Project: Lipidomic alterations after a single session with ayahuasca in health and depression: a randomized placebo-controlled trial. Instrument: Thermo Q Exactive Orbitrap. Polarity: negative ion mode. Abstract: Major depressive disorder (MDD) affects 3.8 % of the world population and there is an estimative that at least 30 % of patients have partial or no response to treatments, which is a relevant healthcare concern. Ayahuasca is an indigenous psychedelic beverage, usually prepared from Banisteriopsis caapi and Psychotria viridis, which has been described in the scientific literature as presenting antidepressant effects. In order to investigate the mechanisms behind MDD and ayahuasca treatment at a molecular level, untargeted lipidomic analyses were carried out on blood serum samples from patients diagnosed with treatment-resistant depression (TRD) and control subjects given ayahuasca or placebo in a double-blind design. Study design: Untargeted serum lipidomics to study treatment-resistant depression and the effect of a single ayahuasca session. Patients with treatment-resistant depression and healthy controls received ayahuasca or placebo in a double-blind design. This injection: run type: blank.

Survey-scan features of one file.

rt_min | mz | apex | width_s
0.63 | 546.259 | 1.6e5 | 12
0.63 | 452.072 | 1.1e5 | 12
0.64 | 377.004 | 6.7e4 | 13
0.65 | 442.265 | 1.1e5 | 18
0.65 | 451.292 | 1.0e5 | 36
0.65 | 172.950 | 9.6e4 | 11
0.65 | 537.347 | 7.8e4 | 17
0.65 | 298.157 | 6.7e4 | 7
0.66 | 130.992 | 2.4e5 | 10
0.66 | 356.977 | 1.2e5 | 15
0.66 | 654.808 | 9.3e4 | 17
0.66 | 140.913 | 8.9e4 | 9
0.66 | 142.910 | 8.0e4 | 9
0.68 | 302.010 | 1.6e5 | 4
0.68 | 205.989 | 1.3e5 | 3
0.68 | 289.003 | 1.3e5 | 4
0.68 | 240.019 | 1.3e5 | 4
0.68 | 376.891 | 1.1e5 | 11
0.68 | 481.044 | 1.1e5 | 4
0.68 | 141.025 | 8.1e4 | 4
0.69 | 474.854 | 1.5e5 | 12
0.69 | 143.991 | 8.7e4 | 10
0.69 | 398.031 | 7.0e4 | 4
0.70 | 148.970 | 1.2e5 | 7
0.70 | 255.961 | 1.1e5 | 20
0.70 | 418.913 | 7.5e4 | 7
0.70 | 556.857 | 7.3e4 | 7
0.70 | 357.975 | 7.0e4 | 15
0.71 | 415.887 | 7.0e4 | 4
0.73 | 659.376 | 1.5e5 | 5
0.74 | 170.985 | 1.9e5 | 4
0.75 | 248.999 | 4.4e5 | 4
0.75 | 361.921 | 4.3e5 | 4
0.75 | 195.003 | 3.6e5 | 4
0.75 | 389.911 | 3.5e5 | 4
0.75 | 244.950 | 3.3e5 | 4
0.75 | 140.986 | 3.2e5 | 5
0.75 | 194.928 | 3.2e5 | 4
0.75 | 691.974 | 2.9e5 | 4
0.75 | 238.892 | 2.8e5 | 4
0.75 | 607.897 | 2.8e5 | 4
0.75 | 455.138 | 2.7e5 | 5
0.75 | 115.004 | 2.6e5 | 5
0.75 | 525.071 | 2.5e5 | 5
0.75 | 274.897 | 2.5e5 | 5
0.75 | 126.905 | 2.3e5 | 4
0.75 | 246.947 | 1.9e5 | 4
0.75 | 374.909 | 1.4e5 | 6
0.75 | 133.992 | 1.1e5 | 5
0.76 | 663.942 | 4.2e5 | 4
0.76 | 281.897 | 4.0e5 | 4
0.76 | 712.974 | 3.8e5 | 4
0.76 | 216.909 | 3.8e5 | 4
0.76 | 131.035 | 3.7e5 | 4
0.76 | 283.918 | 3.7e5 | 4
0.76 | 192.947 | 2.5e5 | 4
0.76 | 633.931 | 2.1e5 | 3
0.76 | 198.962 | 1.9e5 | 2
0.76 | 679.954 | 1.6e5 | 3
0.76 | 186.929 | 1.6e5 | 4
0.76 | 684.943 | 1.5e5 | 4
0.76 | 314.889 | 1.5e5 | 6
0.76 | 586.817 | 1.5e5 | 3
0.76 | 467.311 | 1.5e5 | 14
0.76 | 257.140 | 1.4e5 | 10
0.77 | 117.019 | 3.9e5 | 4
0.77 | 187.098 | 3.4e5 | 8
0.77 | 342.877 | 2.2e5 | 4
0.77 | 225.980 | 1.5e5 | 5
0.77 | 245.103 | 1.5e5 | 7
0.77 | 598.799 | 1.3e5 | 4
0.77 | 209.046 | 1.2e5 | 4
0.77 | 113.025 | 7.9e4 | 46
0.78 | 364.951 | 2.6e5 | 6
0.78 | 601.323 | 2.5e5 | 5
0.78 | 173.046 | 2.1e5 | 4
0.78 | 445.208 | 1.9e5 | 4
0.78 | 173.082 | 1.9e5 | 8
0.78 | 593.130 | 1.8e5 | 4
0.78 | 122.033 | 8.8e4 | 19
0.80 | 141.011 | 3.7e5 | 3
0.80 | 315.145 | 3.6e5 | 4
0.80 | 201.113 | 3.5e5 | 6
0.80 | 291.008 | 2.4e5 | 26
0.80 | 433.955 | 1.6e5 | 3
0.80 | 171.066 | 1.6e5 | 4
0.80 | 221.082 | 9.5e4 | 4
0.81 | 217.108 | 1.2e5 | 5
0.81 | 141.092 | 1.2e5 | 3
0.81 | 259.119 | 1.2e5 | 6
0.81 | 213.113 | 7.2e4 | 9
0.82 | 185.082 | 3.4e5 | 7
0.82 | 356.976 | 1.7e5 | 16
0.82 | 327.143 | 1.5e5 | 5
0.82 | 211.098 | 1.3e5 | 7
0.82 | 229.108 | 1.1e5 | 4
0.82 | 301.129 | 8.6e4 | 20
0.82 | 425.053 | 7.1e4 | 10
0.82 | 331.176 | 6.8e4 | 6
0.82 | 352.929 | 6.8e4 | 14
